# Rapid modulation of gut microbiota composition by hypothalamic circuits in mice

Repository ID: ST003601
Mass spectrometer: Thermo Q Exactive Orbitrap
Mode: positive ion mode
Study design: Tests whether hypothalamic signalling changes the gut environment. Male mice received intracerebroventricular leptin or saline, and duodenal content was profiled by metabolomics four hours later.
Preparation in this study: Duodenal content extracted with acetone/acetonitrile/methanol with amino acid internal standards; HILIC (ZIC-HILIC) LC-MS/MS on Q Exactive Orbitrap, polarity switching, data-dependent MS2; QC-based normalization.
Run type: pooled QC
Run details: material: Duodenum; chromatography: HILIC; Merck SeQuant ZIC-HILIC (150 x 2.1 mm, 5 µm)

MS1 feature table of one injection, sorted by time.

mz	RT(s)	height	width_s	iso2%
79.9897	9	3.4e5	10	-
60.0810	9	2.9e5	22	-
96.0573	9	5.0e4	22	-
83.0398	13	1.5e5	16	-
102.0913	19	4.4e5	23	-
94.0525	23	4.1e5	19	-
61.0399	23	2.2e5	23	-
242.1496	26	2.4e4	48	-
103.0865	26	2.2e4	20	-
194.0923	26	2.0e4	26	-
74.0965	29	9.8e5	19	-
96.0637	29	3.8e5	23	-
87.0552	29	2.9e4	49	-
137.0458	32	7.0e5	23	-
269.1071	32	3.0e4	51	-
179.1178	32	2.5e4	51	-
105.0423	35	9.8e5	46	-
64.0160	35	8.8e5	46	-
123.0996	35	5.2e4	16	-
95.0635	35	4.9e4	72	-
409.3136	35	3.6e4	80	-
83.0696	35	3.3e4	36	-
103.0503	35	2.5e4	26	-
60.0810	39	3.2e5	26	-
83.0812	39	1.6e5	33	-
521.3354	39	2.2e4	16	-
283.1034	39	2.1e4	20	-
348.2892	39	1.9e4	26	-
137.0458	42	9.3e5	30	-
88.0393	42	9.2e5	36	-
94.0525	42	4.2e5	203	-
82.0527	42	6.9e4	26	-
102.0549	42	5.9e4	65	-
301.2046	42	3.6e4	49	-
292.2268	42	2.5e4	23	-
74.0964	45	1.1e6	20	-
67.0418	45	3.0e5	56	-
83.0727	45	2.3e4	36	-
634.5399	52	6.0e5	20	-
372.3105	55	1.1e6	14	-
369.3512	55	5.1e5	14	-
388.3051	55	3.9e5	24	-
295.2267	55	3.0e5	14	-
95.0855	55	1.6e5	14	-
354.3362	55	1.4e5	66	-
200.1645	55	1.3e5	24	-
91.0536	55	5.2e4	17	-
131.0815	55	3.1e4	83	-
121.0648	59	7.1e5	14	-
102.0913	59	6.1e5	43	-
171.1491	59	4.8e5	34	-
324.2895	59	4.2e5	14	-
105.0699	59	3.1e5	17	-
337.2370	59	2.6e5	17	-
180.1018	59	2.1e5	20	-
424.3052	59	1.8e5	17	-
139.1118	59	1.8e5	10	-
339.2528	59	1.6e5	10	-
300.2895	59	1.4e5	34	-
251.1851	59	1.4e5	17	-
214.1802	59	1.1e5	10	-
222.1340	59	7.9e4	27	-
186.1489	59	7.1e4	37	-
216.1957	59	5.3e4	24	-
172.1331	59	4.2e4	40	-
426.3211	62	8.9e5	17	-
60.0447	62	8.3e5	17	-
501.3074	62	7.7e5	10	-
83.0577	62	6.9e5	50	-
130.0499	62	5.0e5	14	-
261.1266	62	3.9e5	10	-
61.0399	62	3.3e5	161	-
83.0804	62	2.9e5	14	-
83.0408	62	1.5e5	24	-
520.3311	62	1.2e5	17	-
110.0201	62	1.1e5	14	-
229.1545	62	1.0e5	24	-
165.1122	62	7.3e4	17	-
171.0764	62	7.2e4	17	-
182.1388	62	5.3e4	27	-
210.1488	66	3.7e5	14	-
219.0797	66	3.0e5	14	-
114.0914	66	2.0e5	34	-
181.1334	66	1.1e5	20	-
208.1332	66	9.2e4	24	-
162.1124	66	4.7e4	66	-
136.1120	69	5.3e5	13	-
215.1389	69	4.5e5	13	-
201.1233	69	4.3e5	13	-
124.0582	69	1.4e5	10	-
192.1747	69	7.9e4	13	-
220.2058	69	5.2e4	13	-
222.1487	69	5.0e4	186	-
206.1903	69	4.4e4	13	-
393.1510	69	3.1e4	17	-
130.0611	72	1.5e5	24	-
150.0914	72	8.1e4	20	-
296.1348	72	6.2e4	13	-
88.0393	76	1.1e6	30	-
516.2987	76	4.7e5	17	-
146.0963	76	4.6e5	10	-
71.0604	76	3.6e5	13	-
123.0853	76	3.3e5	24	-
174.1277	76	2.8e5	27	-
62.0603	76	2.7e5	114	-
480.2774	76	1.4e5	24	-
111.0917	76	1.1e5	13	-
108.0808	76	1.1e5	20	-
226.1647	76	5.2e4	131	-
164.1433	76	4.6e4	17	-
178.1589	76	3.8e4	13	-
99.0552	76	2.7e4	13	-
126.1276	76	2.6e4	13	-
158.0964	79	7.8e5	13	-
72.0808	79	5.0e5	37	-
60.0810	79	3.7e5	92	-
123.0502	79	3.7e5	23	-
180.1017	79	1.6e5	13	-
228.1592	79	1.4e5	13	-
123.0185	79	1.1e5	26	-
144.0807	79	9.6e4	17	-
371.2420	79	9.0e4	13	-
152.0818	79	8.4e4	124	-
638.3468	79	8.3e4	13	-
112.0869	79	7.8e4	17	-
353.2320	79	7.5e4	17	-
143.1179	79	2.7e4	17	-
152.1181	79	2.6e4	17	-
261.1264	82	1.2e6	13	-
242.1384	82	5.5e5	20	-
88.0757	82	5.0e5	30	-
64.0160	82	4.3e5	55	-
245.0952	82	3.2e5	13	-
222.1337	82	1.7e5	10	-
256.1541	82	1.6e5	23	-
515.2873	82	7.6e4	26	-
170.0924	82	2.9e4	20	-
212.1491	86	8.4e5	13	-
137.0458	86	8.3e5	104	-
104.0705	86	7.6e5	26	-
151.0964	86	7.1e5	13	-
140.1069	86	5.0e5	16	-
105.0423	86	4.2e5	85	-
98.0600	86	3.6e5	290	-
563.2649	86	2.4e5	13	-
84.0443	86	1.4e5	251	-
154.0497	86	1.0e5	20	-
186.1124	86	8.8e4	16	-
268.1539	86	6.7e4	17	-
126.0913	86	5.5e4	56	-
114.0704	86	4.9e4	108	-
189.0805	86	4.3e4	29	-
114.0698	86	4.0e4	75	-
245.1493	89	1.0e6	13	-
149.0743	89	9.7e5	10	-
239.1487	89	8.1e5	13	-
424.3052	89	7.3e5	13	-
300.2013	89	6.1e5	13	-
168.1230	89	6.0e5	16	-
160.0968	89	5.7e5	19	-
231.1337	89	4.9e5	10	-
372.2487	89	4.6e5	16	-
360.1944	89	4.4e5	23	-
212.1280	89	1.7e5	10	-
146.0811	89	1.5e5	13	-
283.1747	89	9.9e4	20	-
274.1647	89	7.5e4	26	-
182.0812	89	7.0e4	46	-
170.1175	89	6.8e4	53	-
203.1390	89	6.1e4	29	-
400.3233	89	5.1e4	17	-
136.0756	89	3.8e4	203	-
225.1232	89	3.8e4	62	-
292.2267	89	3.7e4	26	-
279.1368	92	1.0e6	10	-
342.2382	92	9.1e5	13	-
344.2612	92	7.7e5	13	-
344.2275	92	6.9e5	13	-
102.0913	92	6.2e5	78	-
119.0605	92	5.3e5	13	-
328.2226	92	3.6e5	13	-
132.0655	92	3.5e5	13	-
80.0494	92	2.8e5	16	-
358.2331	92	2.3e5	23	-
215.1388	92	2.1e5	13	-
344.2171	92	2.0e5	23	-
112.0757	92	1.9e5	13	-
243.1699	92	1.6e5	19	-
115.0501	92	1.3e5	13	-
204.1231	92	1.1e5	19	-
217.1180	95	2.4e5	16	-
362.1737	95	2.4e5	13	-
325.2116	95	2.3e5	10	-
260.1676	95	2.2e5	10	-
240.1438	95	2.0e5	19	-
206.0670	95	2.0e5	32	-
443.2858	95	1.4e5	13	-
146.0599	95	1.3e5	19	-
207.0598	95	1.3e5	10	-
413.2753	95	1.2e5	16	-
385.2441	99	4.7e5	13	-
388.2536	99	3.9e5	23	-
232.1364	99	2.7e5	16	-
302.1705	99	2.6e5	13	-
250.1591	99	1.6e5	10	-
401.1847	99	1.5e5	13	-
373.1058	99	1.5e5	10	-
318.1730	99	3.1e4	13	-
340.0845	102	9.9e5	13	-
139.0502	102	8.7e5	10	-
256.1024	102	7.5e5	16	-
357.1110	102	7.3e5	13	-
187.1077	102	4.2e5	16	-
404.2275	102	3.3e5	10	-
427.2911	102	2.8e5	13	-
193.1587	102	2.1e5	10	-
255.0649	102	1.8e5	19	-
227.1752	102	1.5e5	16	-
202.1072	102	1.4e5	23	-
189.0869	102	1.2e5	13	-
417.2160	105	3.3e5	10	-
484.3630	105	2.3e5	16	-
373.2216	105	9.6e4	13	-
158.0811	105	4.1e4	101	-
261.1442	108	8.8e5	10	-
376.1532	108	7.7e5	10	-
346.1967	108	6.6e5	13	-
154.0498	108	4.4e5	10	-
432.2800	108	2.8e5	19	-
290.1165	108	1.7e5	13	-
348.1583	108	1.5e5	13	-
290.1418	108	9.2e4	19	-
243.1337	108	8.1e4	10	-
390.1684	108	6.8e4	13	-
178.1226	108	5.9e4	36	-
145.1083	108	5.0e4	301	-
477.3094	108	3.3e4	19	-
269.1071	108	3.3e4	36	-
150.1277	108	2.9e4	23	-
170.0964	108	2.7e4	16	-
481.3270	112	8.6e5	13	-
204.1054	112	8.2e5	13	-
373.2077	112	6.0e5	13	-
464.3002	112	3.1e5	13	-
178.0895	112	2.0e5	13	-
227.1388	112	1.3e5	13	-
390.2350	112	1.0e5	13	-
272.1312	112	9.7e4	13	-
184.0968	112	9.4e4	16	-
185.0920	112	8.4e4	19	-
416.2103	112	8.0e4	13	-
105.0698	112	3.7e4	169	-
181.0971	112	3.2e4	91	-
190.0896	115	7.4e5	13	-
330.2019	115	4.6e5	13	-
208.0638	115	3.4e5	19	-
403.2007	115	2.7e5	10	-
176.0376	115	2.5e5	13	-
224.0764	115	2.2e5	16	-
130.0612	115	2.1e5	13	-
218.1209	115	2.1e5	19	-
114.0550	115	2.0e5	16	-
316.1864	115	1.9e5	16	-
360.1945	115	1.5e5	13	-
190.0532	115	1.3e5	16	-
358.1966	115	9.2e4	19	-
247.1286	115	9.0e4	19	-
501.3357	115	7.8e4	16	-
277.1207	115	7.1e4	16	-
94.0620	115	6.3e4	85	-
401.2392	115	5.6e4	29	-
73.0841	115	3.0e4	212	-
154.0862	115	2.8e4	13	-
300.1916	118	7.0e5	13	-
314.2071	118	3.6e5	13	-
286.1758	118	2.9e5	13	-
476.3062	118	1.5e5	29	-
259.1650	118	1.3e5	23	-
195.1743	118	1.1e5	10	-
96.0443	118	9.7e4	19	-
177.1638	118	9.7e4	19	-
415.2546	118	8.0e4	39	-
413.2387	118	6.1e4	23	-
486.2883	118	5.5e4	13	-
114.0621	118	4.6e4	108	-
400.2632	118	3.8e4	13	-
242.1496	118	3.6e4	26	-
429.2705	121	9.9e5	13	-
156.1019	121	5.7e5	13	-
123.0854	121	4.3e5	19	-
417.2341	121	2.0e5	10	-
344.2176	121	1.3e5	16	-
173.1285	121	1.1e5	10	-
81.0424	121	9.8e4	45	-
328.1863	121	6.7e4	42	-
177.0772	121	5.7e4	26	-
504.2482	121	5.1e4	13	-
229.1182	121	4.8e4	19	-
564.3586	121	4.7e4	72	-
86.0712	121	3.8e4	91	-
168.1020	121	3.1e4	13	-
196.1261	121	2.9e4	23	-
844.6867	124	6.6e5	13	24
497.3584	124	5.8e5	13	-
425.2391	124	3.7e5	13	-
190.1073	124	3.6e5	13	-
334.1427	124	3.0e5	16	-
480.3317	124	2.9e5	13	-
311.0693	124	2.4e5	10	-
332.1631	124	2.0e5	13	-
472.2222	124	1.8e5	23	-
172.0967	124	1.5e5	16	-
155.1178	124	1.4e5	49	-
213.1233	124	1.3e5	19	-
483.3433	124	1.0e5	13	-
342.2021	124	1.0e5	16	-
466.3164	124	1.0e5	16	-
185.1284	124	9.0e4	19	-
399.2238	124	7.8e4	13	-
832.6870	124	7.0e4	13	-
568.4566	124	4.6e4	16	-
159.1127	124	4.5e4	32	-
372.2124	124	4.1e4	23	-
188.0917	124	3.5e4	19	-
224.1280	124	3.5e4	39	-
534.2592	128	6.1e5	13	-
669.4143	128	3.6e5	13	-
444.2449	128	3.4e5	13	-
884.5436	128	3.1e5	16	-
408.2928	128	2.4e5	13	-
183.1128	128	2.1e5	13	-
164.0739	128	1.6e5	13	-
818.6710	128	1.6e5	13	-
790.6397	128	1.3e5	10	-
141.0039	128	7.6e4	13	-
540.4257	128	6.3e4	16	-
344.1812	128	3.9e4	23	-
161.1073	128	2.7e4	105	-
291.1006	131	7.9e5	13	-
762.6083	131	1.7e5	13	-
650.3895	131	1.2e5	36	-
169.0971	131	1.0e5	13	-
389.1848	131	9.9e4	13	-
139.1117	131	8.0e4	20	-
99.0552	131	3.3e4	169	-
734.5772	134	1.1e6	13	-
474.2378	134	7.4e5	13	-
274.1394	134	7.1e5	13	-
176.0739	134	5.7e5	16	-
526.3233	134	1.3e5	13	-
597.3062	134	1.3e5	20	-
128.1433	134	2.2e4	20	-
456.2812	138	9.1e5	13	-
83.0622	138	8.4e5	33	-
141.1022	138	2.4e5	39	-
320.1270	138	2.1e5	10	-
250.0932	138	2.0e5	13	-
83.0402	138	2.0e5	39	-
332.1812	138	1.5e5	16	-
226.1184	138	1.1e5	36	-
329.1524	138	9.4e4	13	-
246.0971	138	7.4e4	13	-
148.0968	138	5.7e4	29	-
95.0634	138	5.3e4	85	-
81.0253	138	4.8e4	118	-
204.0867	138	4.6e4	36	-
180.0810	138	4.1e4	23	-
145.9791	138	2.0e4	36	-
104.0706	141	5.8e5	68	-
84.0574	141	5.1e5	23	-
836.5429	141	4.3e5	13	-
217.1182	141	4.3e5	13	-
413.2754	141	3.9e5	13	-
427.2548	141	2.4e5	16	-
496.3118	141	1.8e5	13	-
272.1601	141	1.3e5	36	-
277.0850	141	1.0e5	23	-
261.1442	141	1.0e5	13	-
415.2545	141	7.3e4	20	-
364.1863	141	5.0e4	13	-
314.1707	141	3.1e4	16	-
228.1341	141	2.7e4	23	-
77.0912	141	2.6e4	23	-
154.0862	141	2.2e4	26	-
357.2128	144	2.4e5	26	-
248.1139	144	2.1e5	13	-
480.2777	144	1.4e5	20	-
162.0760	144	9.2e4	10	-
445.2651	144	8.2e4	29	-
392.1911	144	7.6e4	10	-
482.3292	144	5.8e4	20	-
176.0917	144	5.5e4	20	-
448.2537	144	5.2e4	20	-
431.2317	144	4.4e4	20	-
374.1624	144	3.8e4	13	-
202.1298	144	2.7e4	46	-
399.2598	147	3.0e5	16	-
180.0879	147	2.5e5	13	-
359.1920	147	2.3e5	13	-
87.0634	147	2.2e5	26	-
